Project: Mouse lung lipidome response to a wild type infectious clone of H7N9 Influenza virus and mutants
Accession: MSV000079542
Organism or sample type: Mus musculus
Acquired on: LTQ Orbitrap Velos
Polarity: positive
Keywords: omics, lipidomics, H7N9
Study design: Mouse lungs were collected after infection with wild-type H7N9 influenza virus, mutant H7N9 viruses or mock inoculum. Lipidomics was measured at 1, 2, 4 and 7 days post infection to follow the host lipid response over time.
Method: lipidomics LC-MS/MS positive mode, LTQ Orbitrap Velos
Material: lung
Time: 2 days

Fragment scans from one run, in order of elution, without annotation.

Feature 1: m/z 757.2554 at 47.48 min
over 50%: 183.9896
15 to 50%: 185.0279	697.5431	698.6190
4 to 15%: 186.0313	616.5690	694.4911	738.7439	739.6558

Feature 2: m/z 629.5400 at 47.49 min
over 50%: 341.3116	342.2928	343.3077
4 to 15%: 269.2250	270.2352

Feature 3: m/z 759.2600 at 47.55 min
over 50%: 183.9934
4 to 15%: 185.0270	281.0582	282.0440	429.1850	430.1881	503.0217	504.1006	699.4943	740.6808	741.6987

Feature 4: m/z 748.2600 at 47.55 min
over 50%: 184.0505	431.0927	432.1218	433.0995	671.2041	685.2417
15 to 50%: 357.1459	373.0837	374.1196	429.2237	430.1658	447.1544	448.1096	449.1058	496.4484	649.5469	670.5234	729.6578	730.5781
4 to 15%: 372.1725	375.2795	577.7407

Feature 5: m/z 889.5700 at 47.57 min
over 50%: 629.5754
15 to 50%: 627.5824	628.5990
4 to 15%: 341.3055	342.3438	343.2040	704.5294	871.5094

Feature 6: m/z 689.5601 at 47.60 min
over 50%: 184.0290
15 to 50%: 548.5242
4 to 15%: 671.5621

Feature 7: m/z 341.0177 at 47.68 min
over 50%: 267.2239	285.2981	323.2620	324.9602
15 to 50%: 81.0964	95.1101	109.0635	111.0440	123.0712	137.1181	249.3065	281.2596	299.2219	305.2136	322.2103	325.9393
4 to 15%: 125.0813	247.2307	266.3351	295.2715	296.2189	332.2762

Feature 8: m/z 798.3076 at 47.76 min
over 50%: 578.6874	579.6029	580.5621	581.5959	603.7145
15 to 50%: 183.9961	613.6956	625.6949	626.7056	779.5818	780.5780
4 to 15%: 195.0285	538.5687	551.6718	577.6567	627.5487	657.6921	717.6989	735.6401	738.4320	739.5299	752.5717

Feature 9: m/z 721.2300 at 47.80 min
over 50%: 184.0201
15 to 50%: 184.9861
4 to 15%: 186.0804	672.2227	686.3722	702.7085	703.6796

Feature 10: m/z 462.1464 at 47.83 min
over 50%: 342.0184	360.0295
15 to 50%: 149.0451	341.0175	359.0293	430.0882
4 to 15%: 92.1261	102.9825	106.9817	144.0230	156.1760	304.2491	344.2180	426.9005

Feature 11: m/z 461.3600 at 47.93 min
over 50%: 141.0289	155.0475	289.0802	303.1339	307.1610
15 to 50%: 321.1480	445.1263
4 to 15%: 148.9936	287.7615	405.1575	416.1377	443.3967

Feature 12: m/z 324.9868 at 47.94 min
over 50%: 307.2122
15 to 50%: 269.2386	306.2457
4 to 15%: 123.0770	139.1277	167.0395	191.1989	193.1604	209.1902	213.2010	219.9015	225.0149	227.1573	249.1660	255.2286	259.8911	265.2098	279.2195	280.1330	283.2329	289.2117	308.0987

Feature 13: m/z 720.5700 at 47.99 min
over 50%: 183.9642
15 to 50%: 184.9700	702.5787

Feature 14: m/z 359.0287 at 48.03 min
over 50%: 314.2389	341.2946
15 to 50%: 296.1650	298.9198	317.2764	342.2664
4 to 15%: 88.0880	151.0888	156.1676	193.1832	197.1252	227.1664	231.1965	238.2141	247.1656	256.2649	271.1508	285.3139	295.2667	303.2872	305.3521	308.1280

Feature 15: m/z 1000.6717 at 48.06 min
over 50%: 982.8082
15 to 50%: 349.9233	619.8749	629.6372	662.2899	698.7804	828.7201	914.0430	968.8644
4 to 15%: 626.0079	627.6815	636.8133	645.6621	658.6848	821.6520	865.0525	900.4393	925.9259	942.8191	955.7410	957.0735	972.0601

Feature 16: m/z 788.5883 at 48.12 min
over 50%: 603.5588	647.5103
4 to 15%: 183.9804	648.2785	730.6099

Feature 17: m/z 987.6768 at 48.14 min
over 50%: 624.4470	799.5217
15 to 50%: 628.6161	783.5481	828.5374
4 to 15%: 219.1311	362.1150	564.3112	579.4824	623.7675	627.6298	686.4835	743.5474	767.6498	787.5889

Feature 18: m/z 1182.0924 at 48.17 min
over 50%: 601.0652	701.0688	1165.0199
15 to 50%: 573.1543	673.0939
4 to 15%: 1163.5079

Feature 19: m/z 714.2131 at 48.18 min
over 50%: 355.0759	371.0889	655.6085
4 to 15%: 184.1250	267.0838	531.5253	573.7245	654.6105	668.8531	669.5577	695.7059	696.6547

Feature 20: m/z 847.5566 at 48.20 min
over 50%: 662.6654	829.6349
15 to 50%: 183.9955	461.3983	565.3498	603.5582	606.6749	675.6508	787.6980	789.6141	830.6672
4 to 15%: 185.0482	363.3279	476.3538	533.4081	564.3080	592.4060	647.6004	653.6154	661.7019	746.5919	788.6848

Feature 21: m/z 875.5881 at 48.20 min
over 50%: 100.1122	219.1744
15 to 50%: 184.0736	307.1160	577.5195
4 to 15%: 194.7931	200.8262	217.1129	217.1571	225.2862	229.8970	270.2534	282.0100	289.8748	305.2141	350.0213	360.9801	363.1790	460.4056	483.2930	580.5563	822.0057

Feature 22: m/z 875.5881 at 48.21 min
over 50%: 624.4227	799.5454
15 to 50%: 564.3903	577.5739	783.5782
4 to 15%: 219.1507	362.1260	524.4562	579.3523	604.6758	690.7618	742.5469	743.5720	787.6758	828.6410	830.6282	857.7189

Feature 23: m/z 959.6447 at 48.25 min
over 50%: 653.8951	654.7344
15 to 50%: 287.0518	583.5515	599.4674	607.4059	696.2632	699.4783	756.0345	778.5546	819.5110	899.6326	903.8632	906.6383	914.6554	923.5830	924.8660	941.8468	943.0153
4 to 15%: 573.5754	756.6794	769.9172

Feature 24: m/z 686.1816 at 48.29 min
over 50%: 355.0697
15 to 50%: 223.0637	281.0516	285.0099	299.0620
4 to 15%: 149.0456	225.0438	266.9987	326.9666	341.0205	357.0655	359.0304	361.0294	429.0876

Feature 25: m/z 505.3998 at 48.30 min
over 50%: 460.3701	487.4352
15 to 50%: 281.0480	447.3133	488.3321	489.1692
4 to 15%: 123.1066	155.0592	169.1091	209.1418	245.2716	263.1194	283.1219	343.1544	375.3069	442.3910	445.3052	459.4656	463.3256	469.2932	470.4081	486.6848

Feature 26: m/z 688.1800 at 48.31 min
over 50%: 357.1556	371.1244	373.1153	547.5193
15 to 50%: 355.0945	356.0606	372.1065
4 to 15%: 375.2326	431.2160	670.5118	671.2610

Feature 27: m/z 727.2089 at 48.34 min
over 50%: 667.4639	668.5227
15 to 50%: 629.6511	682.4718	709.6830
4 to 15%: 184.0592	339.3074	398.3995	543.5479	544.4721	664.6624	681.4332	683.5475	708.7296

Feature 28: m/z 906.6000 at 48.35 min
over 50%: 355.0664	429.1095	601.6663	848.6296
15 to 50%: 281.1190	286.9591	340.9219	430.1640	591.5903	605.6337	606.7008	633.6556	721.7216	821.6473	843.6982	846.5936	861.6823	888.7617	889.6816
4 to 15%: 502.8680	627.6017	646.6255

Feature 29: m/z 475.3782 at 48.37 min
over 50%: 141.0621	155.0970	289.1273	303.0846	307.1932	317.0693
15 to 50%: 85.0927	99.0910	113.1228	169.1446	321.2053	335.2674	419.2523
4 to 15%: 83.0835	97.0990	148.9752	167.0686	288.0221	339.3386	417.4960	430.1421	457.3944

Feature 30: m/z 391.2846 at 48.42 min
over 50%: 148.9650	279.1175
15 to 50%: 113.0844	166.9898	261.0395
4 to 15%: 373.3778

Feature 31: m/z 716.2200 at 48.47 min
over 50%: 355.0678	357.0348	371.0856	373.1320	574.5415	575.4973
15 to 50%: 183.9835	356.1162	372.1133	429.1191	656.4478	667.1234
4 to 15%: 266.9937	445.1628	547.6294	573.5598	653.3884	657.4788	681.2527	697.6075	698.4005	699.3920

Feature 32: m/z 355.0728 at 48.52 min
over 50%: 103.0438	175.0540	266.9566
15 to 50%: 337.2092
4 to 15%: 104.1155	176.0752	255.1492	309.2888	336.3249	338.2169

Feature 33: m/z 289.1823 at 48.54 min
over 50%: 271.2293
15 to 50%: 106.1055	207.1403	229.1232	244.1845	272.1731
4 to 15%: 107.0964	123.1492	149.1176	163.0872	171.1648	177.0892	187.0790	201.1214	208.2383	221.2589	225.0091	228.2654	231.1933	243.2679	261.3174	273.0357

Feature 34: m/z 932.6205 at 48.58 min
over 50%: 286.9903
4 to 15%: 287.9938

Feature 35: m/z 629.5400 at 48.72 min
over 50%: 341.2906	342.2740	343.2698
4 to 15%: 270.2484	344.2009	611.4700

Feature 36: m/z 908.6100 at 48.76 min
over 50%: 603.5312	649.5140
15 to 50%: 283.0270
4 to 15%: 258.0580	355.0540	429.0805	431.1483	627.6194	648.4753	651.6003	714.5811	807.6031	890.7415	891.7717

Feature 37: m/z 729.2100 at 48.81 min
over 50%: 183.9988
15 to 50%: 669.5306	683.5553	684.5867	711.7239
4 to 15%: 184.9420	418.3692	545.4841	580.1852	587.7030	588.6248	630.5089	631.6109	670.5364	671.4463	682.7133	710.8927

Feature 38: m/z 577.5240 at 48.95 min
over 50%: 265.2453
15 to 50%: 239.2205	247.2067	321.3010	503.5583	559.5116
4 to 15%: 123.1449	135.1000	137.0647	149.1387	151.1642	163.1463	165.1252	221.1255	237.2578	313.3732	341.3490	517.3229	532.3725	560.4782

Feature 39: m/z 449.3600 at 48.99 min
over 50%: 141.0469	142.0632	290.1443	291.1047	431.3749
15 to 50%: 85.1079	143.1624	289.1537	308.2346	309.2533	404.1327	432.9025
4 to 15%: 149.0479	149.9788	307.1860	389.2942	393.1428

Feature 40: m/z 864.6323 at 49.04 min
over 50%: 679.6494	779.6843
15 to 50%: 184.0073	806.6693	846.7332
4 to 15%: 208.0537	395.3210	503.2074	563.1862	568.4048	579.0999	603.6804	681.6337	702.6100	777.6377	782.7527	801.3859	804.5662	805.4683	819.6437	832.8563	847.7405

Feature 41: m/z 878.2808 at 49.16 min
over 50%: 355.0476
15 to 50%: 280.9893	371.0639	429.0568	445.0935	503.0812	815.1403
4 to 15%: 266.9529	297.0415	341.0185	519.1165	577.2047	593.1153	791.5251	818.7390	819.5737	860.5184

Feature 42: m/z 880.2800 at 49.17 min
over 50%: 355.0812	357.0627	793.5066	817.2914
15 to 50%: 281.1014	356.1236	371.1267	429.1442	431.2003	447.1563	505.1917	579.1605	816.3698
4 to 15%: 184.0366	267.0207	283.0978	341.0541	372.1577	445.2130	820.6572	861.6333	862.6586

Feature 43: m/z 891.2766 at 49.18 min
over 50%: 606.2733	705.5215	832.4596	872.7424	873.7850
15 to 50%: 445.1954	617.4794	627.6619	628.8030	706.7687	779.5851	792.5366	803.6279	804.5771	809.8337	827.9442	830.7294	847.6317	852.8960	855.5774	858.6274	874.7539

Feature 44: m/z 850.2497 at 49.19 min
over 50%: 184.0732	222.0135
15 to 50%: 120.9662
4 to 15%: 99.9369	102.0551	121.0514	124.0367	125.0004	187.8352	223.0172	224.0156	300.0106	320.2373	378.3060	478.3128	485.7318	732.9467	832.5270

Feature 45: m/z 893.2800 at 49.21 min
over 50%: 605.6106	707.7255	753.5695	805.4128	806.6564	874.9237	875.7677
15 to 50%: 521.2611	527.3040	564.3542	593.5022	608.1906	619.6433	627.5321	708.7418	726.9352	747.6537	794.2258	795.3920	833.6306	834.6396	835.6290

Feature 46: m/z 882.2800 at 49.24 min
over 50%: 357.0208	819.1959
15 to 50%: 355.1359	356.1721	358.0587	359.1090	372.1182	373.1620	431.0818	446.1206	447.1053	505.0329	507.1549	794.5463	795.6658	818.1594
4 to 15%: 184.1506	433.0851	448.1920	449.1693	580.1918	581.2454

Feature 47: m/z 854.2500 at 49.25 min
over 50%: 819.0728
15 to 50%: 357.0845
4 to 15%: 184.0888	283.0261	355.1080	356.0819	358.1400	359.1517	371.1078	373.1022	431.1150	432.0833	447.1287	448.1852	449.3510	505.1399	506.1041	507.1671	580.3153	581.2291	794.5944	836.2269

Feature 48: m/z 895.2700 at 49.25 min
over 50%: 651.5936	835.8119	876.7363	877.7289
15 to 50%: 205.1871	266.0866	402.3457	634.3159	635.5782	710.6862	751.5782	755.6243	759.4696	767.4685	797.7858	808.5209	813.7109	836.7946	837.5308	860.0137
4 to 15%: 355.4327	879.0128

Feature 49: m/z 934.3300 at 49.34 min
over 50%: 629.6619	674.6066	916.6885
15 to 50%: 286.9982	628.6272	692.3820	756.7572	788.7411	874.6698	875.6746	876.5608	890.4553	898.8438	915.7969	924.8241
4 to 15%: 307.9867	310.3133	542.4467	633.3969	647.3632	673.6467	902.7715

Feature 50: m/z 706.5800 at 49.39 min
over 50%: 184.0733
15 to 50%: 185.0770
4 to 15%: 186.0776

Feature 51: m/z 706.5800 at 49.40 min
over 50%: 184.0200
15 to 50%: 185.0134	185.9951
4 to 15%: 688.5875

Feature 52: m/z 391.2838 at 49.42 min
over 50%: 148.9854	279.1550
15 to 50%: 113.0982	166.9956	261.0897
4 to 15%: 373.3012

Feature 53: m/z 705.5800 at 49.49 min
over 50%: 184.0733
15 to 50%: 185.0770
4 to 15%: 186.0776

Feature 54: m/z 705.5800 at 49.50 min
over 50%: 184.0680
15 to 50%: 185.0246	687.6091
4 to 15%: 185.9987

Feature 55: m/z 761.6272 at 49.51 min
over 50%: 183.9962
15 to 50%: 620.5356	718.5719
4 to 15%: 185.0585	576.6222	702.5269	743.6206	744.7152

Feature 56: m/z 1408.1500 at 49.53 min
over 50%: 704.5763	705.5865	887.6704	888.6417
15 to 50%: 703.5984	886.6885
4 to 15%: 718.6816

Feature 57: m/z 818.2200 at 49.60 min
over 50%: 184.0118	800.7631
15 to 50%: 400.3721	633.6223	759.5215	799.7471
4 to 15%: 185.0148	383.3705	398.3702	402.4616	416.3450	418.4200	632.5913	675.6096	676.5868	732.5912	757.7410	758.6576	781.6888	782.7946	786.6920	801.7308

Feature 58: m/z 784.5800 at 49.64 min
over 50%: 184.0218
15 to 50%: 185.0091
4 to 15%: 186.0322	725.5383	766.7640

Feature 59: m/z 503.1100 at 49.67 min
over 50%: 264.2689
15 to 50%: 149.0450	280.2639	281.0516	299.0621	415.0368
4 to 15%: 167.0551	184.0732	221.0840	256.2636	265.2722	281.2670	341.0182	344.9765	359.0282	443.2556

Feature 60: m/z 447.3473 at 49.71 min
over 50%: 141.0439	289.1141
15 to 50%: 85.1224	99.0745	307.1699
4 to 15%: 148.9660	429.4571

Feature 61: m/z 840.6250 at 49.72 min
over 50%: 655.5861	782.6034
15 to 50%: 183.9408
4 to 15%: 654.6553	781.5870

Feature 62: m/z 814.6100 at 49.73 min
over 50%: 629.6016	673.5868
15 to 50%: 756.6379	796.5764
4 to 15%: 184.0257	544.4243	627.6377	628.6185

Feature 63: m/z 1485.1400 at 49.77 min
over 50%: 703.6443	782.6177	965.7191
4 to 15%: 796.7473	964.8916
